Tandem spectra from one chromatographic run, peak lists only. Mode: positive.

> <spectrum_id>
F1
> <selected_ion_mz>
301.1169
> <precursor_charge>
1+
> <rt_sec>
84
       质荷比       相对强度
---------------------
  125.8863          1
  133.0641          3
  151.0465          2
  152.0314         14
  155.0462          2
  171.0559          2
  200.9234          1
  247.7188          2
  283.1066         12
  301.1181        100

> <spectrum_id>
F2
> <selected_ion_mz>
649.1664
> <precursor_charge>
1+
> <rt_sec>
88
       质荷比       相对强度
---------------------
   98.9752         20
  107.0490         38
  116.9857         10
  158.9964        100
  177.0069         52
  219.0178         37
  233.0324         28
  275.0431         39
  335.0648         27
  353.0762         47

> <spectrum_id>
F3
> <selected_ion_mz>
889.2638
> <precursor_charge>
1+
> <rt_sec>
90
       质荷比       相对强度
---------------------
  107.0489         34
  193.0024         14
  219.0177         30
  237.0283         19
  239.0223          6
  277.0218         41
  295.0330         39
  383.0641        100
  441.1065         14
  487.1122         12

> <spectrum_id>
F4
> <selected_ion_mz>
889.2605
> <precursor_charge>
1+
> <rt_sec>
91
       质荷比       相对强度
---------------------
  107.0491         25
  193.0014         14
  219.0174         27
  237.0275         18
  277.0217         41
  295.0338         40
  383.0644        100
  441.1067         15
  459.0817         11
  487.1104          5

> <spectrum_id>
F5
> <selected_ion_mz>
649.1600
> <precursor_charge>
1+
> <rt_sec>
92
       质荷比       相对强度
---------------------
   98.9753         28
  107.0489         35
  158.9962        100
  177.0069         52
  219.0176         38
  233.0333         28
  275.0431         43
  335.0652         40
  353.0749         54
  483.1165         20

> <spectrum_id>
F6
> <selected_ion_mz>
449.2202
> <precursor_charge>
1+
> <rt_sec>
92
       质荷比       相对强度
---------------------
  107.0490        100
  108.0523         50
  317.0852          4
  426.2877          4

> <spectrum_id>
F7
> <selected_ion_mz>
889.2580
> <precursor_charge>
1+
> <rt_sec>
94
       质荷比       相对强度
---------------------
  107.0490         34
  193.0021         19
  219.0174         35
  237.0276         16
  277.0223         51
  295.0326         44
  383.0645        100
  441.1062          9
  459.0809          7
  487.1096         10

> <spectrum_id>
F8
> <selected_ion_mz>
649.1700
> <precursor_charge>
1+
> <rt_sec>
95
       质荷比       相对强度
---------------------
   98.9752         23
  107.0490         38
  116.9858         15
  158.9964        100
  177.0066         40
  219.0179         32
  233.0321         23
  275.0432         33
  335.0643         34
  353.0754         46

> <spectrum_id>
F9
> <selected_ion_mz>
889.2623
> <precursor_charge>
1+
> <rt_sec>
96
       质荷比       相对强度
---------------------
  107.0490         25
  193.0012         16
  219.0173         28
  237.0276         14
  277.0224         42
  295.0332         40
  383.0643        100
  441.1074         17
  459.0797          5
  487.1097          9

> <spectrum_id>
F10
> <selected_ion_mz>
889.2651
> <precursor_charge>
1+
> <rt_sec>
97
       质荷比       相对强度
---------------------
  107.0492         20
  193.0014          7
  219.0179         24
  237.0283          6
  277.0221         43
  295.0326         46
  383.0645        100
  441.1070         17
  459.0812          6
  501.7470          6

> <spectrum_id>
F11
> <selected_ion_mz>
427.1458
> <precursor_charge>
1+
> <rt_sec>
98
       质荷比       相对强度
---------------------
  107.0490        100
  108.0523         41
  109.0549          9
  157.0471         63
  158.0505         22
  159.0515         24
  185.0415         12
  187.0462          8
  311.0994         11
  427.1466         59

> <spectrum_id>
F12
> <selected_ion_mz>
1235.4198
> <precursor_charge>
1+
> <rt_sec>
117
       质荷比       相对强度
---------------------
  107.0491         44
  245.0628         98
  361.1104        100
  629.2047         92

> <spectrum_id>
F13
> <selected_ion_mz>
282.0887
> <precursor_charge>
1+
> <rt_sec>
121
       质荷比       相对强度
---------------------
  108.0443         18
  109.0477         14
  124.0868         31
  125.0906         27
  158.0065         24
  159.0102         21
  206.0387         52
  207.0425         54
  214.1167         11
  282.0894        100

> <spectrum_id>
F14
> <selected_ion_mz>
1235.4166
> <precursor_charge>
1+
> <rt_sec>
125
       质荷比       相对强度
---------------------
  107.0490         41
  245.0628         81
  361.1103        100
  629.2045         80

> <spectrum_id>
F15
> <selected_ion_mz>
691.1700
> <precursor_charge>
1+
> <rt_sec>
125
       质荷比       相对强度
---------------------
  107.0490         51
  173.0119        100
  191.0225         37
  201.0066         54
  219.0172         36
  233.0330         44
  257.0328         65
  275.0431         50
  317.0539         67
  377.0753         58

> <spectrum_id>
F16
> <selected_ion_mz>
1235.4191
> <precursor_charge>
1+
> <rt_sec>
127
       质荷比       相对强度
---------------------
  107.0490         34
  245.0625         67
  361.1099        100
  629.2040         97

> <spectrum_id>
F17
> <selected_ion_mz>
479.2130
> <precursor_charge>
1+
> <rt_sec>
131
       质荷比       相对强度
---------------------
  243.0871          5
  244.0951         26
  347.1280          1
  347.1671         12
  378.1537          4
  379.1618         12
  433.1364          4
  479.2094        100

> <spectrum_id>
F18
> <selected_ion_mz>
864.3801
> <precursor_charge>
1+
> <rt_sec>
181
       质荷比       相对强度
---------------------
  351.1413         17
  683.3467          7
  685.3566        100
  804.3558          4
  860.2228          5
  864.3772         21

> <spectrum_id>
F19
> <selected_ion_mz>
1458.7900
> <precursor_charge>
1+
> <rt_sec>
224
       质荷比       相对强度
---------------------
   95.0493          9
   97.0645          9
  161.0954          8
  175.1112          7
  189.1275          8
  445.2731          8
  463.2833         44
  481.2943        100
  499.3028         67
  770.6669          6

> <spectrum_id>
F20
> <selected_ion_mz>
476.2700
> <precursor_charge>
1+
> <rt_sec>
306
       质荷比       相对强度
---------------------
  120.9659          7
  195.0029          9
  313.2734         36
  353.2645          5
  415.2203         21
  433.2315        100
  476.2733         22

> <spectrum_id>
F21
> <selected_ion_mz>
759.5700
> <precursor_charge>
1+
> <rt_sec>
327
       质荷比       相对强度
---------------------
   86.0964         13
  124.9996          7
  184.0731        100
  185.0766         18
  186.0775          5

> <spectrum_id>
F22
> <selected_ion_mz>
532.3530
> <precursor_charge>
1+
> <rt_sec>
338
       质荷比       相对强度
---------------------
  119.0853         13
  120.0890          4
  263.0472         25
  319.1083         45
  375.1714        100
  431.2335         48
  487.2976         22
  532.3549         27

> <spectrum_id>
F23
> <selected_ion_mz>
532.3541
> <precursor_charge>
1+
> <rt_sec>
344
       质荷比       相对强度
---------------------
  263.0460         19
  298.1512          5
  303.9566          6
  319.1078         32
  375.1714        100
  397.9061          5
  431.2324         44
  487.2968         27
  527.7831          5
  532.3530         22

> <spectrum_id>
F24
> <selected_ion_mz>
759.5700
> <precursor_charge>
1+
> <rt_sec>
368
       质荷比       相对强度
---------------------
   86.0964         15
  124.9996          9
  184.0730        100
  185.0766         18
  186.0780          5

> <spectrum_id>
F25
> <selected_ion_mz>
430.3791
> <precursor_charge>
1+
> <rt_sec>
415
       质荷比       相对强度
---------------------
  136.0886          7
  164.0830         48
  165.0908        100
  166.0948          4
  205.1221         17
  430.3796         82

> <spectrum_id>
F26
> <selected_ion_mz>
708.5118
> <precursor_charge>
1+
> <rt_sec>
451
       质荷比       相对强度
---------------------
  134.9815          6
  327.0775         15
  383.1402         31
  439.2025         55
  495.2650        100
  551.3276         61
  596.4724          8
  607.3901         74
  663.4529         47

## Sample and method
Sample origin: Cucumis melo and Bacillus subtilis
Mass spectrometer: Q Exactive
Study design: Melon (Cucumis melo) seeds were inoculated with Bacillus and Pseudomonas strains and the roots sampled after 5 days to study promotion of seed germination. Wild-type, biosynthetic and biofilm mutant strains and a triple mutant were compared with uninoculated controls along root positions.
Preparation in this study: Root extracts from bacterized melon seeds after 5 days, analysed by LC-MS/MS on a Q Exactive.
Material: seed root
Genotype: bmyA fen double knockout
Setting: root position: extremo
Time: 5 days
Strain: FZB42
Data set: Bacterized roots 3
Tags: bacterial interactions
